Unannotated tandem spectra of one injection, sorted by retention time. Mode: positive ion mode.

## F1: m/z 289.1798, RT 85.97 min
105.0453; 96 / 106.1160; 999 / 107.1378; 386
114.1545; 47 / 133.1612; 44 / 134.8525; 45
140.0967; 37 / 151.0219; 125 / 176.1027; 40
179.1918; 38 / 187.1824; 58 / 189.1862; 135
191.1802; 31 / 199.1444; 75 / 211.2355; 107
225.9502; 49 / 229.0604; 998 / 230.1550; 371
232.0813; 115 / 243.2072; 110 / 245.2191; 212
247.2342; 262 / 253.3098; 145 / 271.2854; 434
272.1187; 99 / 273.2065; 58

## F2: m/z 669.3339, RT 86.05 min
283.2776; 92 / 295.3376; 688 / 312.2889; 31
340.0678; 279 / 436.0577; 128 / 534.9141; 59
550.8056; 157 / 552.8036; 142 / 579.5418; 37
606.8034; 39 / 610.1365; 86 / 613.2349; 34
650.9641; 78 / 652.1267; 999

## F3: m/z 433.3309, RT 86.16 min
85.1079; 405 / 127.1048; 629 / 141.0791; 810
149.0116; 236 / 275.0748; 999 / 289.1393; 849
293.1403; 290 / 307.2168; 308 / 321.0134; 46
375.2295; 36 / 415.2765; 48 / 416.1495; 75

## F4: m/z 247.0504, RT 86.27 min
124.0807; 628 / 186.9837; 999 / 187.8875; 38
205.0403; 134 / 230.0319; 176

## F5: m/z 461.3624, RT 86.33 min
85.1097; 495 / 99.0674; 542 / 113.1126; 126
141.1038; 999 / 149.0974; 174 / 155.0785; 811
167.0554; 35 / 287.9286; 72 / 289.0900; 986
303.0837; 895 / 307.1828; 385 / 321.2323; 350
401.3117; 30 / 403.2376; 52 / 443.4766; 37
444.3280; 39

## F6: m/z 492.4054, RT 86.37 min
155.1862; 61 / 236.2093; 87 / 282.8830; 86
334.3720; 93 / 352.2069; 63 / 357.1114; 89
365.4133; 79 / 376.4401; 58 / 391.4614; 110
397.8617; 146 / 398.9691; 92 / 406.9659; 119
432.4301; 290 / 433.4258; 240 / 434.4724; 169
436.2239; 99 / 447.2984; 999 / 449.0574; 62
451.3753; 107 / 460.4435; 139 / 461.4408; 93
463.2960; 133 / 465.6971; 71 / 474.3639; 408
475.3898; 485 / 477.4795; 196 / 484.3923; 411
490.4130; 110

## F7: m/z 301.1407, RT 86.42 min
117.0604; 62 / 135.1708; 133 / 155.0526; 171
167.2157; 56 / 212.8484; 119 / 217.1729; 192
239.2594; 71 / 241.0811; 999 / 242.1973; 46
243.0274; 214 / 245.1781; 512 / 255.0915; 475
259.3019; 126 / 283.1845; 698 / 284.1654; 192

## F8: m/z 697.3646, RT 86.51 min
153.1429; 39 / 304.7003; 79 / 311.2933; 252
312.3307; 52 / 323.3446; 999 / 340.0127; 216
370.2691; 49 / 391.3144; 45 / 552.6087; 106
559.4905; 53 / 565.8425; 48 / 566.6748; 57
573.5651; 68 / 577.8231; 40 / 580.8468; 168
595.0700; 40 / 599.5834; 76 / 612.5767; 43
623.7285; 59 / 636.4550; 65 / 637.6366; 69
638.5532; 55 / 639.5792; 139 / 667.6815; 44
678.6284; 149 / 679.8243; 334 / 680.5517; 659
684.4216; 47

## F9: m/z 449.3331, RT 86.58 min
85.0920; 367 / 99.0934; 298 / 121.0424; 44
141.1100; 999 / 142.1024; 815 / 150.0795; 32
167.1886; 41 / 289.1497; 251 / 290.1385; 854
291.2199; 951 / 307.2754; 178 / 308.2502; 423
309.1732; 451 / 391.1381; 64 / 393.1854; 47
408.0444; 32 / 412.2358; 36 / 431.2891; 193

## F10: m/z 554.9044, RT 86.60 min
469.6519; 41 / 470.4886; 43 / 495.4174; 30
497.3084; 51 / 536.6683; 183 / 537.8958; 999
538.5799; 64

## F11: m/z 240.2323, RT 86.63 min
97.1334; 34 / 124.1143; 140 / 128.0887; 34
141.1082; 215 / 142.1737; 201 / 143.1563; 71
150.1143; 53 / 155.1956; 92 / 163.1013; 102
164.2134; 45 / 166.1520; 178 / 168.1657; 122
178.1636; 147 / 180.1025; 919 / 181.0576; 758
182.0667; 999 / 183.1463; 307 / 194.2425; 815
199.0002; 113 / 212.0542; 131 / 222.2119; 814
223.2680; 822 / 223.9969; 57

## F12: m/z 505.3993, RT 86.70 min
169.1137; 63 / 174.0306; 65 / 193.1788; 195
211.2306; 47 / 244.9433; 71 / 253.1575; 113
267.1042; 147 / 308.1855; 76 / 321.0845; 58
350.2359; 114 / 355.3274; 121 / 373.9956; 67
391.0945; 77 / 399.1582; 81 / 406.4203; 84
413.9519; 54 / 433.7117; 80 / 445.0550; 84
445.8960; 299 / 447.4049; 111 / 463.1342; 80
469.4049; 81 / 473.8966; 225 / 487.5137; 999
488.5187; 324 / 489.1874; 325 / 494.1840; 154
497.1488; 756

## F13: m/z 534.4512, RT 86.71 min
205.8176; 98 / 261.0429; 87 / 287.2110; 83
328.7985; 99 / 336.3969; 86 / 342.1117; 81
347.9173; 114 / 348.8271; 96 / 415.8600; 449
474.8721; 999 / 475.8769; 177 / 492.8748; 152

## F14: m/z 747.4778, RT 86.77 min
139.1232; 64 / 169.0044; 61 / 184.0734; 999
185.0763; 122 / 206.7589; 80 / 265.2471; 62
279.1345; 67 / 316.2896; 55 / 434.4534; 66
535.4313; 63 / 656.7628; 68 / 740.4507; 69

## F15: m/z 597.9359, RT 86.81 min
226.1830; 164 / 265.1722; 130 / 299.2142; 264
369.1147; 193 / 389.8574; 141 / 426.4654; 146
428.2037; 166 / 431.4980; 160 / 434.4323; 181
460.6963; 231 / 467.9338; 135 / 469.4980; 191
479.3228; 151 / 513.1827; 286 / 524.8005; 145
534.0840; 191 / 537.3143; 622 / 537.9413; 264
539.0794; 406 / 540.4073; 546 / 551.3848; 375
559.4229; 132 / 562.3525; 197 / 563.5919; 146
570.4995; 178 / 579.9620; 590 / 581.2428; 999
585.4044; 125

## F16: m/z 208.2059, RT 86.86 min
207.1950; 5 / 208.1372; 11 / 208.1697; 216
208.2061; 999 / 208.2376; 5 / 208.2549; 6

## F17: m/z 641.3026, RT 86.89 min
267.2103; 434 / 283.3135; 44 / 340.0301; 172
412.4250; 31 / 505.2522; 51 / 510.7452; 30
524.6232; 34 / 581.1883; 48 / 583.4122; 62
606.9322; 38 / 615.6726; 40 / 622.9396; 105
624.1746; 999 / 633.0142; 33

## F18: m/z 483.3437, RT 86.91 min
170.2075; 106 / 199.1070; 226 / 227.2182; 451
239.0896; 142 / 273.1745; 200 / 283.2961; 131
284.2733; 192 / 297.3187; 111 / 310.9018; 119
329.2621; 348 / 341.7199; 130 / 343.2198; 445
357.1720; 168 / 362.1814; 128 / 364.8400; 248
397.1630; 110 / 398.6848; 225 / 399.3132; 182
400.2449; 128 / 423.2824; 354 / 424.4291; 519
425.3267; 746 / 451.4556; 119 / 464.2728; 127
465.4121; 999 / 466.4219; 889 / 467.2796; 235
474.9615; 483

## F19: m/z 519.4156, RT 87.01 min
235.1713; 173 / 238.9943; 120 / 267.0844; 94
281.1869; 190 / 293.1700; 165 / 294.9612; 67
311.2306; 289 / 324.2304; 93 / 342.7748; 63
385.1341; 71 / 388.3669; 89 / 391.2368; 84
403.4452; 98 / 405.0345; 115 / 406.7086; 153
434.4992; 151 / 441.2575; 101 / 441.8812; 94
450.7704; 141 / 455.2178; 154 / 460.3276; 79
461.2833; 323 / 463.2796; 68 / 477.3581; 134
501.4516; 999 / 502.3206; 77 / 504.4411; 102
510.0746; 280

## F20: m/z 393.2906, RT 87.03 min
149.0552; 336 / 150.0441; 470 / 151.0726; 235
155.0039; 44 / 167.1380; 96 / 168.1236; 66
169.0385; 87 / 207.2470; 41 / 261.0042; 41
262.1769; 48 / 265.2739; 46 / 279.2929; 160
280.2751; 212 / 281.3101; 630 / 293.3396; 54
333.2737; 38 / 335.1333; 45 / 375.3780; 326
376.2910; 999

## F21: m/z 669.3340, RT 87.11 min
139.1329; 37 / 295.2954; 790 / 311.3601; 152
312.3285; 58 / 313.2671; 49 / 339.9792; 300
369.4003; 66 / 387.2019; 31 / 412.2865; 33
550.9533; 90 / 552.6461; 252 / 555.5226; 40
584.4263; 45 / 607.0088; 39 / 609.6503; 45
610.7669; 62 / 611.5143; 36 / 650.9504; 93
652.2618; 999

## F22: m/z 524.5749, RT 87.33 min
286.2821; 58 / 296.3288; 892 / 464.4434; 81
507.6580; 999 / 508.5079; 80

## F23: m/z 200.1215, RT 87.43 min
86.1106; 154 / 103.0820; 134 / 112.0532; 40
126.1384; 309 / 140.9508; 72 / 142.1731; 111
158.1074; 351 / 158.9833; 339 / 160.0010; 96
164.0718; 65 / 182.2223; 478 / 183.1366; 999

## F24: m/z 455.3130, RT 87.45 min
142.9367; 188 / 151.9738; 110 / 163.1588; 79
195.1721; 102 / 225.2121; 120 / 254.2045; 119
279.1615; 88 / 286.3207; 139 / 292.2014; 82
301.3453; 230 / 313.3491; 80 / 315.2659; 306
323.2729; 135 / 341.2466; 243 / 370.1227; 258
371.2564; 435 / 395.2864; 693 / 397.2780; 425
398.3373; 274 / 399.1188; 204 / 408.9338; 113
413.2906; 107 / 432.0725; 114 / 437.4461; 999
438.2726; 402 / 439.2066; 439 / 440.5032; 127
447.3557; 294

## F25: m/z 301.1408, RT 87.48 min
138.8523; 111 / 173.0508; 70 / 209.2179; 87
240.3005; 999 / 241.1390; 110 / 243.1827; 52
245.2843; 199 / 257.2502; 172 / 258.9891; 57
273.1840; 106

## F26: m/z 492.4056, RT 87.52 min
168.0437; 136 / 180.9920; 77 / 228.2824; 74
266.3178; 169 / 295.0922; 94 / 300.3348; 101
321.2583; 114 / 352.2587; 82 / 357.2394; 161
379.4247; 101 / 380.3239; 97 / 388.4399; 82
403.3440; 113 / 407.3730; 232 / 410.4555; 105
416.3488; 92 / 420.2656; 97 / 424.0186; 80
432.1315; 438 / 434.4070; 447 / 435.4260; 87
436.7006; 209 / 446.7068; 187 / 447.4612; 999
457.3085; 126 / 461.4721; 118 / 474.3554; 498
475.3017; 302

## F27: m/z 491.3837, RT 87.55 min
135.1002; 210 / 148.9847; 104 / 175.1063; 209
182.2126; 282 / 205.1419; 183 / 249.7512; 296
277.3353; 218 / 295.3082; 104 / 321.3509; 143
329.2028; 141 / 333.3975; 533 / 353.3608; 104
379.1923; 488 / 401.1768; 167 / 411.4910; 125
431.1984; 152 / 432.0782; 186 / 432.7630; 243
434.2710; 192 / 435.2296; 523 / 450.1165; 195
453.2597; 135 / 456.5130; 180 / 457.3252; 105
464.5401; 265 / 473.4010; 864 / 474.3380; 999
482.8915; 537

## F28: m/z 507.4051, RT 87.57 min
99.8787; 618 / 137.8853; 492 / 160.8824; 574
175.9767; 522 / 191.1053; 615 / 200.0589; 523
209.0968; 510 / 238.9852; 752 / 243.0159; 999
259.2001; 492 / 342.7048; 480 / 440.7620; 471

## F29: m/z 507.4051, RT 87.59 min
224.1333; 324 / 225.1154; 485 / 228.0451; 194
239.1218; 171 / 243.1421; 239 / 247.2017; 190
253.0887; 778 / 283.1053; 843 / 291.9208; 244
355.4104; 198 / 371.0854; 528 / 393.2440; 436
395.2117; 866 / 414.7575; 176 / 447.2773; 576
448.3047; 704 / 449.3322; 477 / 450.8496; 456
459.1086; 186 / 471.5107; 394 / 475.4006; 177
477.4857; 219 / 480.3664; 318 / 484.2812; 191
489.3951; 999 / 490.3937; 673 / 495.4492; 406
498.9357; 262

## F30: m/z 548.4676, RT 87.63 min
170.8035; 121 / 179.0840; 100 / 192.9489; 177
264.3047; 204 / 271.2327; 106 / 305.1612; 281
311.3645; 147 / 313.2884; 138 / 341.8050; 232
347.0190; 162 / 348.2969; 152 / 376.2367; 132
411.2238; 133 / 412.0009; 184 / 416.6949; 135
418.3317; 214 / 435.3614; 109 / 475.4267; 115
489.1344; 121 / 490.2434; 223 / 491.2246; 151
498.9412; 124 / 503.3263; 152 / 513.2446; 101
530.5068; 921 / 531.4932; 999 / 540.4765; 197
542.0500; 127

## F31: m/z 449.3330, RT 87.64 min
86.1098; 106 / 99.0817; 206 / 142.1273; 815
149.1143; 36 / 150.0550; 37 / 289.2419; 306
290.2569; 999 / 291.1146; 924 / 307.3741; 68
308.3497; 366 / 309.2236; 367 / 313.1552; 31
315.9098; 36 / 389.4292; 48 / 391.3492; 38
431.3437; 212

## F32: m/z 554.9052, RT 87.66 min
270.2659; 45 / 297.2809; 59 / 298.3285; 49
469.5311; 76 / 470.3741; 101 / 494.7458; 53
495.3861; 41 / 536.7324; 257 / 537.8392; 999
538.4947; 40

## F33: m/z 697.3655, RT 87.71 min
263.1797; 42 / 305.3428; 101 / 310.3830; 54
311.3220; 438 / 312.2777; 125 / 323.3668; 999
340.2175; 312 / 341.2809; 52 / 380.3681; 61
441.2323; 106 / 443.3541; 61 / 539.7261; 106
552.7101; 54 / 566.4038; 92 / 569.5360; 47
573.6137; 139 / 580.6687; 133 / 581.6901; 47
599.6075; 162 / 612.1777; 134 / 614.6990; 41
637.5975; 80 / 639.5012; 76 / 641.3162; 66
662.6340; 49 / 678.9388; 222 / 679.7566; 430
680.4171; 944

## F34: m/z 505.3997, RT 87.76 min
123.1354; 135 / 277.9914; 103 / 283.1265; 254
336.3659; 225 / 346.2057; 181 / 368.9481; 198
370.0588; 142 / 379.3562; 326 / 389.3784; 115
390.9281; 139 / 393.2768; 198 / 411.3322; 127
429.5070; 160 / 445.2987; 293 / 446.1083; 204
447.3282; 248 / 459.3676; 192 / 462.9984; 186
463.8820; 273 / 469.5509; 288 / 470.5076; 160
478.3994; 151 / 484.3208; 132 / 487.4021; 999
488.4809; 958 / 491.2685; 113 / 496.4953; 406
497.3864; 383

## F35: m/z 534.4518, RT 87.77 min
97.9135; 82 / 206.2300; 77 / 288.9108; 239
296.3256; 132 / 300.9077; 123 / 347.9207; 122
415.8634; 458 / 416.8658; 128 / 433.8764; 88
462.2503; 66 / 474.8728; 999 / 475.8756; 157
487.8776; 84 / 492.8879; 138 / 520.4028; 73

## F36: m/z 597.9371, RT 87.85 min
249.2736; 145 / 278.9927; 122 / 292.1056; 120
311.3098; 381 / 339.2409; 141 / 341.3907; 211
353.2774; 129 / 377.0957; 138 / 397.1863; 129
425.5124; 116 / 428.2815; 129 / 479.2915; 149
506.4989; 118 / 513.4061; 385 / 537.2424; 105
538.3368; 202 / 539.3007; 204 / 540.4809; 175
541.4244; 127 / 555.2529; 156 / 556.3997; 135
561.5015; 214 / 562.2407; 135 / 576.0699; 114
577.1962; 116 / 579.8461; 383 / 580.4868; 794
581.4827; 999

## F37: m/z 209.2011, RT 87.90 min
149.0290; 999 / 167.0114; 520 / 190.1751; 30
191.0783; 671

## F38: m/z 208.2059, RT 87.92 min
207.1955; 8 / 208.0405; 6 / 208.1696; 221
208.2061; 999 / 208.2548; 5

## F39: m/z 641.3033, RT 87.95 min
200.2513; 51 / 267.2006; 994 / 267.8496; 114
283.3183; 135 / 311.3275; 89 / 340.0633; 288
350.9866; 36 / 408.9200; 48 / 411.1662; 38
433.4256; 39 / 439.5040; 33 / 446.5132; 102
482.5779; 43 / 488.2623; 40 / 498.0538; 32
511.1529; 47 / 524.8594; 106 / 553.5950; 42
555.7816; 31 / 583.1830; 53 / 598.0790; 40
611.9963; 59 / 614.4500; 54 / 621.6175; 56
622.8344; 150 / 623.7700; 618 / 624.4905; 999
631.2134; 39

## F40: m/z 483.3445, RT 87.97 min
145.1077; 78 / 171.0823; 156 / 193.0981; 79
195.1757; 71 / 277.1866; 70 / 283.3018; 167
297.0751; 72 / 311.1768; 77 / 325.3008; 159
330.1976; 112 / 331.1739; 76 / 343.2644; 151
344.2854; 258 / 347.0295; 86 / 358.0505; 81
371.1400; 69 / 396.2318; 68 / 397.8295; 181
399.0614; 217 / 408.0142; 67 / 420.0342; 79
422.9742; 258 / 425.3509; 111 / 454.5320; 73
456.1588; 83 / 465.3678; 999 / 466.4578; 904
474.8438; 245

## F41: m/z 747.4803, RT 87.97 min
142.0501; 69 / 183.0368; 58 / 184.0734; 999
185.0769; 125 / 187.7904; 70 / 232.8594; 71
242.1042; 92 / 245.0303; 76 / 388.4538; 67
408.1897; 70 / 469.3293; 193 / 496.4012; 60
511.0870; 77 / 606.5491; 102

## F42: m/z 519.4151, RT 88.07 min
139.1237; 126 / 179.1256; 103 / 245.1341; 150
263.2608; 101 / 319.8608; 91 / 323.2743; 103
343.1785; 224 / 351.1740; 93 / 360.2699; 92
363.6802; 140 / 374.8018; 186 / 405.2298; 138
407.2882; 100 / 408.0174; 153 / 409.3987; 104
415.0928; 110 / 434.4626; 228 / 440.3571; 152
456.1245; 91 / 458.3656; 145 / 459.3264; 455
461.3494; 267 / 462.0378; 132 / 463.2529; 131
483.3988; 224 / 501.7477; 999 / 504.2661; 204
519.4114; 425

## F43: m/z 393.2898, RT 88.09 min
71.0464; 35 / 72.0734; 69 / 113.0899; 118
123.1064; 35 / 149.0499; 676 / 150.0227; 490
151.1017; 268 / 155.0072; 115 / 167.0807; 101
168.1161; 56 / 169.2007; 33 / 226.9050; 30
239.2025; 81 / 249.3120; 40 / 263.1399; 215
279.2948; 146 / 280.1254; 339 / 281.1978; 602
295.3047; 69 / 333.2588; 58 / 336.2864; 31
357.4073; 45 / 375.3206; 240 / 376.3344; 999

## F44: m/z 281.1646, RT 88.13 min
104.9921; 203 / 149.0235; 533 / 150.0267; 999
151.0285; 903 / 191.1067; 87 / 191.1193; 99
241.9868; 105 / 264.2383; 197 / 281.1616; 154

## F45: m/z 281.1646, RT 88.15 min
149.1045; 154 / 150.0830; 138 / 151.0369; 211
182.1910; 37 / 205.0446; 244 / 206.0732; 599
207.0347; 999 / 245.2798; 33 / 263.1894; 76

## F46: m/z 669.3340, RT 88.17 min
167.1292; 55 / 283.2736; 150 / 295.3120; 954
311.2974; 95 / 312.2828; 69 / 340.0774; 307
366.4467; 31 / 436.0653; 168 / 532.9442; 59
550.7584; 86 / 552.7318; 224 / 557.4664; 40
609.6304; 68 / 651.0488; 174 / 652.2524; 999

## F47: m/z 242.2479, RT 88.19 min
101.1203; 311 / 135.8341; 34 / 143.1689; 503
180.0331; 39 / 182.0895; 575 / 184.1577; 999
197.2546; 39 / 200.0716; 119 / 224.2531; 175
225.1998; 73

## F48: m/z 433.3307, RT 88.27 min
85.0972; 499 / 99.0893; 236 / 127.0833; 825
141.1082; 772 / 149.0112; 155 / 274.1714; 46
275.1673; 923 / 287.9162; 51 / 289.1170; 999
293.1248; 256 / 307.1898; 298 / 319.1717; 31
320.9594; 53 / 415.3152; 51 / 416.3344; 45
417.2762; 37

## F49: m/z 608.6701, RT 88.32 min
296.3462; 232 / 353.3891; 83 / 552.4835; 41
590.7527; 999 / 591.7297; 581

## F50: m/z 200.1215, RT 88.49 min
84.9965; 139 / 86.0905; 227 / 103.0943; 425
114.0145; 83 / 117.0794; 222 / 126.1203; 119
140.0880; 898 / 141.0819; 145 / 142.0951; 122
158.0379; 646 / 159.0080; 802 / 160.1065; 76
165.1163; 105 / 166.1640; 133 / 169.9023; 41
183.1787; 999

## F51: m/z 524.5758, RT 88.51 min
211.8311; 57 / 296.3295; 598 / 352.3069; 61
381.3451; 80 / 464.7632; 85 / 466.4951; 105
507.7051; 999 / 516.3925; 62

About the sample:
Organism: Homo sapiens
Instrument: LTQ Orbitrap Velos
This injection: method: lipidomics, positive mode, HSS T3 column, LTQ Orbitrap Velos; time: 24 h; extract: MPLEx chloroform phase (lipids); material: primary human microvascular endothelial cells; treatment: mock infection
Title: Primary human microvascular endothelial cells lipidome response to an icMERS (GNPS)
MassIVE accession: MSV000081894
